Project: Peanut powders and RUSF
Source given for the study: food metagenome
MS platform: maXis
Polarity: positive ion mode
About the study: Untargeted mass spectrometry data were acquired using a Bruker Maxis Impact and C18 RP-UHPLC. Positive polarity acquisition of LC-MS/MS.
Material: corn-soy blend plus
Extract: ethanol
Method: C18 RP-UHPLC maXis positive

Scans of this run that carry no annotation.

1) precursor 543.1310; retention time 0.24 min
(543.130,9999), (541.176,277), (383.081,265), (382.086,732), (381.076,2993), (365.098,277), (277.993,259), (261.014,296), (245.049,271), (202.069,259), (200.041,327), (114.890,452), (112.894,564)

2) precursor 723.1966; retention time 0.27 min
(622.035,267), (540.015,249), (383.076,925), (382.081,766), (381.077,7231), (379.121,247), (367.109,334), (367.079,331), (366.107,1305), (365.104,9999), (362.094,334), (353.089,403), (281.073,235), (261.023,273), (203.049,1564), (185.041,885)

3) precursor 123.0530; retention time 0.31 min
(123.052,4416), (106.028,554), (96.041,1531), (80.048,9999), (79.038,834), (78.033,3877)

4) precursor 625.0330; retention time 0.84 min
(623.032,1766), (622.029,9999), (558.016,354), (540.006,1108), (477.989,417), (475.993,239), (455.987,228), (393.970,253)

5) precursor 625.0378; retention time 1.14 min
(623.031,1921), (622.029,9999), (558.016,358), (540.005,1201), (477.990,461), (475.992,280), (455.985,254), (393.969,222)

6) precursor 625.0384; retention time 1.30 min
(623.031,1877), (622.029,9999), (558.016,406), (540.005,1194), (477.989,458), (475.992,296), (455.987,252), (413.975,214), (393.969,298)

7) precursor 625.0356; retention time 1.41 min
(623.031,1737), (622.029,9999), (558.017,369), (540.005,1044), (477.989,391), (475.994,258), (455.987,200), (393.970,254)

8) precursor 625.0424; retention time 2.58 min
(623.031,1806), (622.029,9999), (558.016,473), (541.006,214), (540.006,1326), (477.989,495), (475.994,266), (455.985,288), (393.968,323)

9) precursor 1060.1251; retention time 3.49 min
(644.004,1806), (440.102,2863), (439.099,9999), (277.047,2044), (255.066,269)

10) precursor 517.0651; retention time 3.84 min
(471.061,1091), (439.079,435), (367.040,666), (364.032,492), (363.038,5268), (359.030,456), (357.009,461), (356.050,2048), (351.043,732), (347.030,492), (346.033,1111), (345.026,7182), (334.037,1377), (333.032,7392), (328.019,983), (327.016,8515), (316.026,1219), (315.021,4909), (313.027,517), (310.007,1433), (309.005,9999), (271.055,2873)

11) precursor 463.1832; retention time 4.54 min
(463.183,9999), (448.161,436)

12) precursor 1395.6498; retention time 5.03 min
(597.372,748), (458.365,665), (457.366,1510), (440.367,619), (439.355,1871), (290.093,1677), (289.091,9999), (229.068,3613), (211.058,645), (187.057,755), (169.047,1929), (127.038,638), (109.025,826), (103.037,542)

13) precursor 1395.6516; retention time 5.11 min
(615.402,785), (597.382,744), (458.371,839), (457.363,2651), (441.374,750), (440.356,1294), (439.357,3769), (423.362,532), (422.353,1246), (421.346,2143), (381.314,502), (331.265,467), (290.095,980), (289.089,6528), (241.072,673), (233.190,549), (229.067,3728), (170.053,851), (169.047,9999), (163.058,1795), (159.028,484), (109.025,3840)

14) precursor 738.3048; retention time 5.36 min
(557.107,3213), (523.127,7577), (499.082,1620), (497.083,9999), (489.236,1678), (488.731,1942), (488.232,5327), (480.236,1620), (479.727,2423), (479.229,7167), (461.118,1913), (458.722,1883), (441.082,2087), (439.356,1795), (423.081,8422), (347.095,4643), (269.063,2496), (169.048,7997), (145.047,2759), (127.037,2671), (109.026,6567), (85.027,1620)

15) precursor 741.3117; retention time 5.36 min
(741.313,9999), (557.102,850), (523.130,2174), (497.082,3127), (489.741,657), (488.733,2027), (488.235,1825), (480.226,740), (479.729,1027), (479.225,3325), (461.125,803), (458.218,631), (449.222,928), (441.089,912), (423.078,2939), (347.095,1935), (169.048,2905), (145.047,860), (127.035,1199), (109.027,1986), (91.037,767), (85.024,693)

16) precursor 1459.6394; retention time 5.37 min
(1459.643,9999), (959.506,384), (523.130,502), (457.354,254), (421.348,319), (271.077,277), (169.046,1020), (109.023,508)

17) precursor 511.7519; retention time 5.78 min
(501.251,1583), (500.745,2131), (500.246,3842), (491.739,1359), (491.240,2990), (482.093,2824), (481.088,9999), (425.095,3801), (407.085,2546), (347.064,1656), (335.027,5175), (279.036,3415), (275.003,2192), (271.054,1267), (261.027,5986), (203.178,1577), (201.005,1467), (198.025,1230), (135.114,1754), (129.053,1163), (119.082,1224), (107.084,1553)

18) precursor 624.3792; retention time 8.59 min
(622.029,9999), (558.016,350), (540.006,1082), (477.988,391), (393.969,261)

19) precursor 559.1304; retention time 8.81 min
(559.130,9999), (301.211,1315), (226.951,440), (201.110,454)

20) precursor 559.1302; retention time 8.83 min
(559.131,9999), (301.205,968), (216.923,393), (158.961,358), (128.951,336)

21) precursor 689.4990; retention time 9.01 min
(689.496,9999), (687.480,1307), (687.431,389), (409.255,953), (354.230,555), (353.229,1231), (216.925,349), (184.072,842)

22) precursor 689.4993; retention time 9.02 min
(689.495,9999), (687.480,1108), (410.257,290), (409.259,573), (353.228,1394), (302.902,297), (184.070,361), (128.950,442), (80.946,343)

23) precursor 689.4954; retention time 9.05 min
(689.496,9999), (687.481,323), (409.260,880), (353.228,1263), (293.168,215), (200.954,269), (184.073,210), (128.952,412)

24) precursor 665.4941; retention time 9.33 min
(665.494,9999), (312.298,961), (311.295,3894), (283.262,506), (200.953,727), (184.886,1142)

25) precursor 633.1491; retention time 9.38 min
(633.150,9999), (631.452,473), (226.950,577), (207.098,520), (132.985,450)

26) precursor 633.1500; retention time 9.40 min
(633.150,9999), (355.068,224), (329.239,339), (226.952,367), (223.066,321)

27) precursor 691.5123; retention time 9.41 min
(691.513,9999), (689.496,1101), (633.157,490), (409.255,859), (385.234,751), (353.229,630), (216.922,770), (211.094,643), (123.040,605), (80.948,509)

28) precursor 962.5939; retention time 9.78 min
(962.595,9999), (799.537,286), (759.467,278), (736.536,640), (684.363,278), (683.363,772), (682.354,305), (681.343,443), (226.951,348)

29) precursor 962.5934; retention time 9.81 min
(962.593,9999), (799.548,505), (736.538,1005), (684.367,742), (683.362,1042), (681.353,1257), (327.179,458), (226.952,716), (158.961,542)

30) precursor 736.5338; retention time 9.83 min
(736.535,9999), (734.567,96), (617.458,62), (595.458,50), (575.495,69), (574.482,57), (556.473,64), (482.307,120), (184.071,1149)

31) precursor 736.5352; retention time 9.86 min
(736.534,9999), (734.570,51), (575.497,57), (482.303,128), (185.074,53), (184.071,1110), (164.004,70)

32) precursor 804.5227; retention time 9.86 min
(750.507,649), (749.499,761), (738.540,1304), (737.538,5776), (736.534,9999), (625.515,1117), (623.493,611), (603.534,524), (336.928,717), (184.073,1478), (158.964,536), (146.979,1247)

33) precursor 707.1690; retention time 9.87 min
(707.168,9999), (200.948,509), (118.967,400)

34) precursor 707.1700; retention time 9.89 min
(707.168,9999), (705.507,310), (404.748,238), (226.951,354), (200.948,571)

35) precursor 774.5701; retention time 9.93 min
(771.494,259), (757.563,869), (756.559,1512), (284.816,255), (226.950,262), (200.949,305), (186.074,428), (185.077,1330), (184.890,302), (184.072,9999)

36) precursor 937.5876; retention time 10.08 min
(937.589,9999), (681.353,398), (659.361,324), (337.271,294), (226.949,659), (216.919,378)

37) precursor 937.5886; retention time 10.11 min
(937.589,9999), (775.567,181), (682.348,321), (681.359,404), (681.299,207), (660.361,181), (599.503,202), (226.951,204)

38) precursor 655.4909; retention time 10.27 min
(655.491,9999), (653.466,291), (375.249,449), (339.282,285), (319.226,375), (295.136,180), (253.127,183), (252.886,197), (216.920,305), (158.960,359)

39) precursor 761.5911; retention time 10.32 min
(761.589,262), (717.447,756), (620.478,611), (619.467,1297), (601.522,247), (597.490,652), (226.949,263), (185.075,531), (184.071,9999), (164.006,1745), (158.962,241), (120.964,647), (86.096,210)

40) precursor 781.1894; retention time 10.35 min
(781.191,9999), (724.496,750), (723.496,1367), (654.464,458), (601.505,349), (600.503,572), (599.494,1111), (577.522,880), (446.714,434), (356.062,397), (284.811,369), (226.946,446), (218.919,345), (216.920,957), (200.952,389), (184.886,397), (184.071,4306), (164.007,454), (146.979,2438), (140.067,357)

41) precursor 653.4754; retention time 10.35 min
(653.476,9999), (404.749,334), (373.242,407), (317.211,344), (284.815,397), (226.951,393), (216.927,439), (90.976,312), (80.944,319)

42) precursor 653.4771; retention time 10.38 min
(653.475,9999), (650.410,233), (373.235,251), (339.285,251), (337.275,212), (317.205,784), (284.811,217), (252.877,251), (226.951,390), (184.885,539), (90.976,298), (80.946,316)

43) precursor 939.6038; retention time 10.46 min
(939.604,9999), (683.364,410), (216.916,500)

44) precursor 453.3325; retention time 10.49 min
(453.333,1778), (451.264,634), (188.035,1313), (187.034,9999), (184.885,1197)

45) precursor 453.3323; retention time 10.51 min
(453.332,1703), (323.147,431), (209.076,568), (195.096,393), (188.038,1877), (187.034,9999), (184.887,1528), (90.975,960), (80.949,416)

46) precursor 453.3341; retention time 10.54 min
(453.335,1532), (337.157,352), (237.103,448), (216.921,439), (205.043,681), (188.038,1357), (187.034,9999), (184.886,1485), (80.946,384)

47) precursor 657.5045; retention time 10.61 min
(657.505,6059), (655.942,383), (655.491,9999), (655.355,546), (352.792,369), (319.211,632), (284.814,460), (252.875,589), (226.950,1500), (218.914,518), (216.925,565), (190.899,518), (158.960,470), (90.975,676)

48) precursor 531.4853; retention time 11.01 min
(531.486,9999), (529.426,303), (529.310,195), (226.949,1056), (208.891,164), (200.948,359), (184.890,185), (173.019,172), (158.961,1202), (90.975,685)

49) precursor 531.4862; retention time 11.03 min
(531.486,9999), (529.469,151), (529.377,283), (251.125,147), (242.844,183), (226.950,935), (200.949,472), (191.027,145), (184.890,253), (158.962,1387), (123.039,187), (90.974,997)

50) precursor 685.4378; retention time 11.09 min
(685.440,9999), (683.506,539), (683.391,574), (251.129,805), (226.952,3152), (216.920,2206), (175.034,532), (158.961,1330)

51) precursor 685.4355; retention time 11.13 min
(685.436,9999), (683.424,568), (437.181,489), (352.889,792), (343.219,496), (253.102,507), (249.108,598), (243.936,954), (226.949,3711), (216.922,2054), (158.962,912), (132.984,471)

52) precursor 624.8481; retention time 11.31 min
(623.034,1750), (622.029,9999), (558.017,364), (540.005,1102), (477.992,392), (476.003,213), (455.977,230), (393.968,233), (331.951,286), (226.950,785), (216.921,513), (200.950,353), (158.962,372), (90.975,234)

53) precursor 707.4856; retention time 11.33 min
(705.484,250), (642.514,359), (641.501,711), (640.501,4038), (639.497,9999), (336.928,503), (243.935,226), (226.949,2051), (216.921,590), (200.949,1816), (158.962,693), (132.989,247), (90.975,406)

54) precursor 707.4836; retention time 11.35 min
(707.486,386), (641.502,1257), (640.501,4763), (639.496,9999), (639.413,279), (336.928,438), (325.210,325), (226.950,940), (200.950,674), (181.080,272), (158.960,272), (90.974,674)

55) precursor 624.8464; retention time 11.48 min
(623.031,1855), (622.029,9999), (558.013,310), (540.006,987), (477.985,397), (393.968,449), (226.949,1438), (218.920,286), (216.920,1114), (200.948,235), (158.961,840)

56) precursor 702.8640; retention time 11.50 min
(700.390,313), (639.503,440), (430.918,485), (362.923,1515), (294.943,459), (237.110,284), (227.954,295), (226.950,9999), (216.921,799), (200.947,470), (158.962,3083), (90.974,403)

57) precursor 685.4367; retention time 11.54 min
(685.437,9999), (226.951,87)

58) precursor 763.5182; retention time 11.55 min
(422.874,540), (420.878,1457), (362.930,594), (354.885,452), (352.893,1052), (226.949,7455), (226.915,488), (218.920,1587), (216.921,4824), (200.950,546), (184.070,676), (158.962,2802), (102.071,594), (101.069,9999), (90.973,540)

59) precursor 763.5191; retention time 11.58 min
(763.516,342), (422.880,719), (420.878,715), (354.891,710), (352.896,737), (294.937,368), (226.950,7621), (218.921,1000), (216.922,2881), (209.082,539), (200.950,368), (184.070,434), (158.960,1380), (102.074,460), (101.069,9999), (90.977,364)

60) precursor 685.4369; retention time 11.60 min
(685.436,9999)
